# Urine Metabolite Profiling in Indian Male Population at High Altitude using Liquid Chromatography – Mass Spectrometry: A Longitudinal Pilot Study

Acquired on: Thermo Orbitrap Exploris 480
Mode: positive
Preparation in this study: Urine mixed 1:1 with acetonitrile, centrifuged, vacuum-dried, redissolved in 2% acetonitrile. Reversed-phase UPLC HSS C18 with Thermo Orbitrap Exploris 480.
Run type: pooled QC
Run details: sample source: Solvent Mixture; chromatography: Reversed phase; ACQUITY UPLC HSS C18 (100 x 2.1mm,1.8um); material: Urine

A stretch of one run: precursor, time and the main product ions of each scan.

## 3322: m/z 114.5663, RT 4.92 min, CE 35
69.0699;15
86.0713;100

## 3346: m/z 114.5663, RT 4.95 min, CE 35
69.0700;18
86.0714;100

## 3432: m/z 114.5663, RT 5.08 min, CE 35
69.0699;16
70.0652;9
86.0714;100

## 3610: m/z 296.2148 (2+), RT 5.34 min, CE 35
72.0808;14
88.0758;6
98.0966;26
113.0597;12
116.0707;38
116.1072;8
158.1177;56
159.1211;5
226.3653;15
226.3802;7
238.1719;13
296.2147;57
300.2176;6
318.2272;18
416.3008;15
434.3120;100
435.3153;22
462.3079;9

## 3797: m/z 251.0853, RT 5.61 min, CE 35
105.0336;4
145.0285;23
146.0319;2
177.0547;100
178.0582;12

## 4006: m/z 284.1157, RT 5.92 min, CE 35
62.9562;5
65.8995;4
171.0735;5
245.1385;5
284.1190;100

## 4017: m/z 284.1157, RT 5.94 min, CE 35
85.0286;24
93.0702;10
107.0854;10
118.9782;8
145.1016;9
159.2058;9
163.0954;9
163.1120;10
191.1075;10
192.1030;9
284.1188;100

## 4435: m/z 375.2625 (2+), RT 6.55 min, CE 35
83.0492;100
84.0526;5
98.0965;5
116.0708;7
116.1071;26
127.0756;4
158.1178;38
159.1213;3
186.1493;3
226.3620;5
226.3786;7
375.2579;3
398.2911;4
416.3017;3
434.3126;8
573.4125;6
591.4216;22
592.4261;9

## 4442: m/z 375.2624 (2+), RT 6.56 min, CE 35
83.0492;100
84.0525;6
85.0285;4
115.0756;4
116.0708;7
116.1072;23
127.0757;4
140.0457;3
158.1178;34
181.1226;4
226.3715;11
358.1767;5
375.2586;3
398.2910;3
434.3122;8
573.4122;4
591.4225;22
592.4266;9

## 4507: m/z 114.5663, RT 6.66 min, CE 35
86.0714;100

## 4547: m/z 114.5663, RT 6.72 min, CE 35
70.0652;12
86.0714;100

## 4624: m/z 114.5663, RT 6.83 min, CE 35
70.0651;12
86.0714;100

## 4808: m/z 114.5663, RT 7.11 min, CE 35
70.0652;11
86.0714;100

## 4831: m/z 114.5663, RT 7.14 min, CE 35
70.0651;13
86.0714;100

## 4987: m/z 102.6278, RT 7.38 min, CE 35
58.0652;8
61.0397;100
74.0965;31

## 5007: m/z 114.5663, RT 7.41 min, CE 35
70.0652;10
86.0714;100

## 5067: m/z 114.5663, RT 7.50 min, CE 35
70.0652;15
86.0714;100

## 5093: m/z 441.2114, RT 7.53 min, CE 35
119.0856;100
120.0890;9

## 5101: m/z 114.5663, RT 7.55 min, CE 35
70.0652;13
86.0714;100

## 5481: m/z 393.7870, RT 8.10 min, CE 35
376.2600;100
377.2633;26

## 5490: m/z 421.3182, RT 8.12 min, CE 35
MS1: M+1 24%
376.2601;100
377.2635;26

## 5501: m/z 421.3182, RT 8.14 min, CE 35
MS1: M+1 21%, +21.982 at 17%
376.2601;100
377.2633;24

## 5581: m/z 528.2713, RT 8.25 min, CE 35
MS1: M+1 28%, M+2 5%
114.0663;100
115.0697;4

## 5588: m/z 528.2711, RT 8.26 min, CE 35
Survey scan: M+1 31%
114.0663;100
115.0697;4

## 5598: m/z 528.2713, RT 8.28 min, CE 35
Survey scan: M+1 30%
114.0663;100
115.0696;4
119.0856;2

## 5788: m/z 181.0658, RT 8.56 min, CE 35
105.0336;100
106.0369;7
124.0393;3
135.0554;10

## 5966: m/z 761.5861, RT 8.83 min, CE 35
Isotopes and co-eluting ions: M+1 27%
86.0965;7
125.0000;3
184.0734;100
185.0772;6

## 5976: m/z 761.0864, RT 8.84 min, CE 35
86.0965;7
124.9999;3
184.0735;100
185.0771;6

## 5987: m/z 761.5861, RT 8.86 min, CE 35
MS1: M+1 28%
86.0965;7
124.9999;3
184.0734;100
185.0771;6

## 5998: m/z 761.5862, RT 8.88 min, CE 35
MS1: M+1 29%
86.0965;6
124.9999;2
184.0734;100
185.0771;5

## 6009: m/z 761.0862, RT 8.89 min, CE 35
86.0965;6
124.9999;3
184.0734;100
185.0771;6

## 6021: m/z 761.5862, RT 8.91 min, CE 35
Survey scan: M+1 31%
86.0965;7
124.9999;3
184.0734;100
185.0772;5

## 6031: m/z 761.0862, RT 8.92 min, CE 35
86.0965;6
124.9999;3
184.0734;100
185.0770;5

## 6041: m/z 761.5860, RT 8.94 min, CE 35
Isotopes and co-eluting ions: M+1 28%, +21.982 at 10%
86.0965;6
124.9999;3
184.0734;100
185.0771;5

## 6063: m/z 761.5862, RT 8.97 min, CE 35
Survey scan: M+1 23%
86.0965;6
124.9999;3
184.0734;100
185.0772;5

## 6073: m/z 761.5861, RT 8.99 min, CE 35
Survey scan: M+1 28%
86.0965;7
124.9999;2
184.0735;100
185.0772;5

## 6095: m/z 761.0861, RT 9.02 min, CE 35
86.0965;7
125.0000;2
184.0734;100
185.0772;4

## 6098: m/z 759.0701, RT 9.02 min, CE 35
86.0965;7
124.9999;3
184.0734;100
185.0772;4

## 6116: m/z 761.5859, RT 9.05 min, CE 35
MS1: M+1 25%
86.0965;7
124.9999;3
184.0734;100
185.0772;5

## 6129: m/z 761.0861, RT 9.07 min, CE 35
86.0965;7
125.0000;3
184.0734;100
185.0771;5

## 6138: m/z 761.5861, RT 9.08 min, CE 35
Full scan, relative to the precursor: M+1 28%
86.0965;6
124.9999;3
184.0734;100
185.0771;5

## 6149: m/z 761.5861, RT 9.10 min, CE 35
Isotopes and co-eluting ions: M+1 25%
86.0965;7
124.9999;3
184.0734;100
185.0771;5

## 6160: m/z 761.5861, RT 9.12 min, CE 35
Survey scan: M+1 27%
86.0965;7
124.9999;3
184.0734;100
185.0771;5

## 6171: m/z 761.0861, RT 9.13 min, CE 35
86.0965;6
125.0000;3
184.0734;100
185.0771;5

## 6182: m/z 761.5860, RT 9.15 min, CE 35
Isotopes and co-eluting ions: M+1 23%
86.0965;6
124.9999;3
184.0735;100
185.0772;5

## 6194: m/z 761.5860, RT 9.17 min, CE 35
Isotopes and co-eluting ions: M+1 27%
86.0965;6
125.0000;3
184.0735;100
185.0773;4

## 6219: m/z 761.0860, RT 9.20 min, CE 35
86.0965;7
125.0000;3
184.0734;100
185.0771;5

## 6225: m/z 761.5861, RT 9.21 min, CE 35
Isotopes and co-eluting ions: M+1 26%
86.0965;6
124.9999;3
184.0734;100
185.0771;5

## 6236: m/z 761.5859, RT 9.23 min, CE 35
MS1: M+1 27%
86.0965;7
125.0000;3
184.0734;100
185.0771;5

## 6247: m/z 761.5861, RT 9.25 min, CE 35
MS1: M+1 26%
86.0965;6
124.9999;3
184.0734;100
185.0771;5

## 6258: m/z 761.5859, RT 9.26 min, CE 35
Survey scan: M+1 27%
86.0965;6
124.9999;3
184.0734;100
185.0771;5

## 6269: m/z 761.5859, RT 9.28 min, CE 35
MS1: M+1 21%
86.0965;7
125.0000;3
184.0735;100
185.0771;5

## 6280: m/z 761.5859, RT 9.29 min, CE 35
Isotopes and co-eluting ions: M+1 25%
86.0965;6
125.0000;3
184.0735;100
185.0772;4

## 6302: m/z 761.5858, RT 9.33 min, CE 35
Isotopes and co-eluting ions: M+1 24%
86.0965;7
124.9999;3
184.0735;100
185.0773;4

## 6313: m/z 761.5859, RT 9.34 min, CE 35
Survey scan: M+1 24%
86.0965;6
125.0000;3
184.0734;100
185.0772;5

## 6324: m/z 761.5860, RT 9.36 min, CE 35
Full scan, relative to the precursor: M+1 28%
86.0965;7
124.9999;2
184.0735;100
185.0771;5

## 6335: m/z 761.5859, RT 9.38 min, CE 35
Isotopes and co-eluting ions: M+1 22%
86.0965;7
124.9999;3
184.0735;100
185.0772;5

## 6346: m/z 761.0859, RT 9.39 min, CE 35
86.0965;6
124.9999;3
184.0734;100
185.0771;5

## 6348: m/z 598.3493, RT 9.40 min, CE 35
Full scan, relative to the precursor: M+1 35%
114.0662;100
115.0696;3

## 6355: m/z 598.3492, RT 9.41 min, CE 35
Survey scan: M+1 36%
114.0663;100
115.0697;3

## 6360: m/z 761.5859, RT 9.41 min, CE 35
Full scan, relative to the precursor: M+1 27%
86.0965;6
124.9999;3
184.0735;100
185.0772;5

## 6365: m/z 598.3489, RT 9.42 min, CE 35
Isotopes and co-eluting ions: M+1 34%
114.0663;100
115.0696;3
226.3742;6

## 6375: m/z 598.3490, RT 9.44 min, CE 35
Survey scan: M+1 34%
114.0663;100
115.0697;4

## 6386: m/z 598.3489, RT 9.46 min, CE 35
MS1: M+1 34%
114.0663;100
115.0696;3

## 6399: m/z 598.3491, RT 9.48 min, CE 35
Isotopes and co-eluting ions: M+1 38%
114.0663;100
115.0695;4

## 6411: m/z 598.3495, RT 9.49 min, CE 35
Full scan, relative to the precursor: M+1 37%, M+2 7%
114.0663;100
115.0697;4

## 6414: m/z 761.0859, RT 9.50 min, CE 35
86.0965;7
124.9999;3
184.0735;100
185.0773;4

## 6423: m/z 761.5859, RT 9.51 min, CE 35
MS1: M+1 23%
86.0965;6
124.9999;3
184.0734;100
185.0771;5

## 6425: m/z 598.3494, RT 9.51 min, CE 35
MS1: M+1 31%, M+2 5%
114.0663;100
115.0696;4

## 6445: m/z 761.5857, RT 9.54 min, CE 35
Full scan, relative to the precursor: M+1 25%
86.0965;6
124.9999;3
184.0735;100
185.0772;5

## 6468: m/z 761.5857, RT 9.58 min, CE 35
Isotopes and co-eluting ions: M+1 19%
86.0965;6
125.0000;3
184.0734;100
185.0772;5

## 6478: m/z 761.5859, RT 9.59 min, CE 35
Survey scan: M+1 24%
86.0965;6
125.0000;3
184.0734;100
185.0772;4

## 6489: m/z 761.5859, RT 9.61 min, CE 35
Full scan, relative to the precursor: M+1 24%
86.0965;6
124.9999;3
184.0735;100
185.0772;5

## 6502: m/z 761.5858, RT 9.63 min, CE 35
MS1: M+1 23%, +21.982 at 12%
86.0965;7
124.9999;3
184.0734;100
185.0771;5
